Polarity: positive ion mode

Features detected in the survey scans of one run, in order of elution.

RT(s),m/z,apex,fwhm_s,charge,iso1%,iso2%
900,111.811,6.1e0,3,-,-,-
901,522.514,1.9e1,5,-,-,-
901,644.610,1.1e1,4,-,-,-
901,505.254,1.6e1,7,-,-,-
901,101.969,1.4e1,5,-,-,-
902,117.963,2.5e1,9,-,-,-
902,552.550,2.1e1,8,-,-,-
902,138.982,2.0e1,5,-,-,-
902,154.971,1.3e1,8,-,-,-
902,568.582,1.3e1,3,-,-,-
902,137.969,2.1e1,3,-,-,-
902,534.500,1.6e1,3,-,-,-
902,564.557,1.4e1,7,-,-,-
902,583.617,1.2e1,3,-,-,-
902,688.684,6.1e0,7,-,-,-
903,113.968,2.1e1,5,-,-,-
903,102.134,1.5e1,2,-,-,-
903,468.455,1.2e1,5,-,-,-
903,536.520,2.1e1,10,-,-,-
903,496.489,1.9e1,4,-,-,-
903,616.591,1.2e1,4,-,-,-
903,182.196,1.0e1,7,-,-,-
904,508.483,2.3e1,3,-,-,-
904,112.081,1.3e1,4,-,-,-
904,338.350,1.9e1,5,-,-,-
904,596.618,1.6e1,7,-,-,-
904,105.958,7.1e0,5,-,-,-
905,156.995,2.7e1,10,-,-,-
905,114.016,2.6e1,7,-,-,-
905,558.515,1.1e1,5,-,-,-
905,288.912,1.0e1,9,-,-,-
905,670.645,7.1e0,6,-,-,-
905,564.546,2.3e1,6,-,-,-
905,494.826,2.0e1,5,-,-,-
905,511.516,8.0e0,6,-,-,-
906,313.909,1.9e1,11,-,-,-
906,453.793,2.7e1,12,-,-,-
906,146.989,1.9e1,8,-,-,-
906,112.970,1.6e1,4,-,-,-
906,158.981,1.5e1,5,-,-,-
